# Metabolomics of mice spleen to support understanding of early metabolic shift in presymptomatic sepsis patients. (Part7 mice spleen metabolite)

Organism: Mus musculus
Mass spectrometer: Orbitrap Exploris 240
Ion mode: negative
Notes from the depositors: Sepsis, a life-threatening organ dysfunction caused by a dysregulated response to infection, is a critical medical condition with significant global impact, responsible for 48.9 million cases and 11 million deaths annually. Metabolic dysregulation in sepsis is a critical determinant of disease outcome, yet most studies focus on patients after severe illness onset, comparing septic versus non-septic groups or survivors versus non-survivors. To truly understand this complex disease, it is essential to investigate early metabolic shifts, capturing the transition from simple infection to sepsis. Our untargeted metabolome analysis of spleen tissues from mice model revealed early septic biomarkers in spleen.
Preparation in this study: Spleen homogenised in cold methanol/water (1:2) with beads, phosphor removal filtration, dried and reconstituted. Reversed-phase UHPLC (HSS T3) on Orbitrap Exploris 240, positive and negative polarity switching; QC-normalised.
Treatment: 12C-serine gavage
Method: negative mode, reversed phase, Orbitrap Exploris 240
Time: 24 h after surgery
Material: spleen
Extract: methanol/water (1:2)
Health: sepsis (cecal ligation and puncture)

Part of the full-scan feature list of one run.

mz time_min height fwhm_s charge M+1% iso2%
293.151 6.33 8.7e5 3 1 14 -
378.203 6.33 4.7e5 3 1 21 -
290.115 6.36 5.1e5 3 - - -
263.140 6.38 2.2e6 3 1 14 -
317.126 6.38 5.2e5 3 1 15 -
327.135 6.39 6.4e5 3 1 21 -
274.120 6.41 1.3e6 3 1 13 -
783.878 6.41 5.6e5 3 2 85 -
391.116 6.42 3.1e6 3 1 16 3
277.123 6.42 1.8e6 3 1 11 5
313.100 6.42 1.3e6 3 1 11 37
261.128 6.42 1.2e6 3 1 11 -
340.118 6.42 7.3e5 3 1 11 -
293.151 6.45 3.6e6 3 1 15 -
765.932 6.45 9.8e5 3 2 94 -
407.144 6.45 5.0e5 3 - - -
243.171 6.48 2.1e6 3 1 13 -
332.165 6.49 1.9e6 3 1 15 4
446.158 6.49 5.6e5 3 1 15 -
261.128 6.50 2.4e6 3 1 11 4
406.050 6.50 5.0e5 3 1 17 -
263.140 6.52 1.2e7 3 1 15 1
112.986 6.52 4.9e6 46 - - -
408.063 6.52 1.9e6 3 1 18 -
527.288 6.52 1.9e6 2 1 29 -
398.034 6.52 9.9e5 3 1 16 31
377.133 6.52 5.8e5 3 1 12 -
525.276 6.52 5.3e5 3 1 27 -
295.112 6.53 9.7e5 3 1 14 5
449.204 6.53 7.2e5 6 1 24 5
302.151 6.58 1.5e6 3 1 17 -
330.204 6.58 1.1e6 3 1 16 -
444.197 6.58 6.1e5 3 1 16 -
327.135 6.59 2.2e6 3 1 22 -
243.171 6.60 8.0e6 3 1 13 -
458.212 6.60 1.8e6 3 1 20 -
388.094 6.60 1.7e6 3 1 18 -
380.196 6.60 1.5e6 3 1 19 30
378.065 6.60 9.8e5 3 1 18 34
588.398 6.60 9.2e5 3 - - -
487.350 6.60 8.5e5 3 - - -
300.193 6.60 5.1e5 3 1 12 -
371.266 6.61 1.5e6 3 1 20 -
390.225 6.61 6.4e5 3 - - -
399.273 6.62 1.8e6 3 1 18 -
328.224 6.67 6.9e6 3 1 17 2
442.217 6.67 3.0e6 3 1 22 3
657.456 6.67 1.7e6 3 - - -
364.201 6.67 7.2e5 3 1 18 35
428.288 6.67 4.7e5 3 1 20 -
572.403 6.68 4.8e5 3 - - -
243.171 6.69 2.4e6 3 1 12 -
388.094 6.69 5.6e5 3 - - -
295.112 6.70 1.4e6 3 1 18 -
261.124 6.70 1.0e6 3 1 13 -
273.146 6.72 6.1e5 3 1 13 -
259.130 6.74 1.0e6 3 1 12 -
277.156 6.77 1.9e6 3 1 17 -
422.078 6.77 5.7e5 3 1 20 -
328.224 6.81 6.4e5 3 1 17 -
463.199 6.83 1.1e6 3 1 29 4
277.156 6.84 1.1e7 3 1 17 1
422.078 6.84 2.4e6 3 1 18 -
412.050 6.84 1.4e6 3 1 19 28
555.319 6.84 1.2e6 2 1 37 -
391.149 6.84 5.5e5 3 - - -
186.114 6.84 5.5e5 3 1 10 -
624.268 6.87 5.0e5 3 1 31 -
206.973 6.90 7.9e5 65 - - -
311.140 6.92 1.1e6 3 1 18 -
316.167 6.93 9.5e5 3 1 16 -
792.364 6.97 1.1e6 3 2 80 -
245.097 6.98 7.0e5 3 - - -
342.240 7.00 5.0e6 3 1 18 2
456.233 7.00 2.4e6 3 1 19 -
685.488 7.00 8.8e5 3 1 38 -
225.897 7.19 1.1e6 44 - - -
215.868 7.19 6.7e5 21 - - -
125.873 7.19 6.3e5 25 - - -
135.902 7.20 1.0e6 44 1 3 34
298.943 7.24 3.4e6 3 1 4 4
138.020 7.24 9.8e5 4 1 7 -
309.963 7.26 5.3e5 4 1 18 12
187.098 7.29 2.8e6 3 1 10 -
171.103 7.32 5.9e5 3 1 11 -
412.207 7.38 1.6e6 3 1 20 -
361.209 7.38 9.7e5 3 1 15 -
344.219 7.38 7.2e5 3 1 18 -
569.317 7.42 5.2e5 3 1 32 -
501.330 7.43 5.0e5 3 1 30 -
242.176 7.73 1.9e6 3 1 14 -
68.996 7.74 1.6e6 74 - - -
413.975 7.74 7.1e5 3 1 30 13
383.982 7.82 4.0e6 3 1 21 10
373.953 7.82 1.5e6 3 1 22 38
293.176 7.97 6.9e5 3 1 18 -
207.139 8.01 1.0e6 3 1 14 -
660.168 8.10 1.1e6 3 1 42 10
221.947 8.20 1.6e6 69 - - -
458.001 8.29 2.2e6 3 1 28 16
447.972 8.29 7.5e5 3 1 28 46
472.834 8.29 5.0e5 91 - - -
145.931 8.34 2.3e6 69 - - -
68.996 8.42 1.3e6 3 - - -
235.926 8.50 2.3e6 71 - - -
135.902 8.52 2.3e6 63 - - -
225.897 8.52 2.1e6 64 1 4 -
215.868 8.52 1.4e6 59 - - -
265.148 8.53 3.4e6 3 1 13 5
211.918 8.53 1.2e6 65 - - -
217.866 8.53 9.2e5 59 - - -
127.870 8.53 9.1e5 57 1 4 -
137.899 8.53 7.4e5 60 - - -
224.896 8.53 5.1e5 56 - - -
297.153 8.57 2.2e6 8 1 16 5
167.928 8.60 6.6e5 65 - - -
177.957 8.65 7.2e5 69 - - -
206.973 8.66 1.1e6 63 1 5 -
125.873 8.69 1.4e6 59 - - -
144.923 8.69 6.8e5 70 - - -
227.894 8.76 7.0e5 65 - - -
68.996 8.80 2.1e6 7 - - -
411.305 8.81 2.7e7 4 1 26 4
457.311 8.81 2.4e7 4 1 28 5
112.986 8.81 5.5e6 9 - - -
823.618 8.81 4.1e6 3 1 53 18
525.299 8.81 3.1e6 3 1 28 5
479.293 8.81 2.1e6 4 1 29 7
474.301 8.81 1.9e6 3 1 25 -
447.282 8.81 1.8e6 3 1 25 29
845.601 8.81 1.3e6 3 1 46 14
202.079 8.81 1.1e6 4 1 12 -
511.230 8.81 1.0e6 4 1 30 6
547.281 8.81 7.5e5 4 1 23 -
723.482 8.81 7.2e5 3 1 45 -
470.289 8.81 6.6e5 3 1 26 -
876.530 8.81 6.5e5 3 1 73 18
625.223 8.81 5.1e5 5 1 41 26
540.234 8.81 5.1e5 4 1 31 -
536.171 8.81 4.8e5 5 1 57 69
68.996 8.82 2.5e6 9 - - -
556.228 8.83 2.0e6 5 1 58 17
546.199 8.83 8.6e5 6 1 38 -
309.174 8.87 3.0e6 3 1 15 2
145.931 8.88 2.1e6 5 - - -
135.902 8.89 2.0e6 4 - - -
532.020 8.93 1.4e6 3 1 36 22
521.991 8.93 5.6e5 3 1 41 53
311.169 8.97 4.2e6 6 1 18 4
353.200 9.07 2.1e6 3 1 17 4
393.249 9.08 4.7e5 4 1 19 -
436.132 9.09 9.2e5 5 1 21 27
446.161 9.09 7.5e5 5 1 20 4
472.109 9.09 5.4e5 4 1 19 56
421.227 9.19 3.6e6 4 1 22 3
397.227 9.20 1.1e6 4 1 22 3
112.986 9.26 3.1e6 122 - - -
100.934 9.27 2.5e6 115 - - -
398.072 9.27 8.5e5 3 1 13 56
441.253 9.28 7.6e5 3 1 25 -
293.179 9.43 1.8e6 4 1 14 4
325.184 9.45 4.5e6 7 1 20 4
125.873 9.60 1.5e6 65 - - -
135.902 9.93 2.6e6 64 - - -
337.206 9.95 6.8e5 4 1 18 -
339.200 10.03 2.0e6 7 1 20 3
145.931 10.45 2.9e6 122 - - -
125.873 10.55 1.5e6 46 - - -
135.902 10.67 2.7e6 57 - - -
68.996 10.91 1.2e6 69 - - -
135.902 10.96 2.6e6 8 - - -
137.899 11.01 8.8e5 136 - - -
145.931 11.12 3.2e6 81 - - -
112.986 11.28 2.6e6 101 - - -
135.902 11.61 2.8e6 37 - - -
125.873 11.61 1.5e6 28 - - -
125.873 12.18 1.5e6 13 - - -
125.873 12.35 1.5e6 5 - - -
125.873 12.61 1.6e6 10 - - -
125.873 12.83 1.4e6 6 - - -
135.902 12.94 3.0e6 85 - - -
125.873 12.94 1.5e6 14 - - -
112.986 13.03 2.5e6 28 - - -
100.934 13.10 2.9e6 24 - - -
125.873 13.34 1.5e6 20 - - -
112.986 13.57 2.5e6 45 - - -
145.931 13.62 4.0e6 104 - - -
135.902 13.70 3.0e6 44 - - -
125.873 13.73 1.5e6 13 - - -
100.934 13.77 2.7e6 32 - - -
112.986 13.92 2.5e6 11 - - -
112.986 14.26 2.5e6 17 - - -
68.996 14.39 1.4e6 178 - - -
112.986 14.41 2.9e6 34 - - -
100.934 14.44 4.6e6 9 - - -
412.192 14.44 1.1e6 11 1 28 6
125.873 14.77 1.5e6 10 - - -
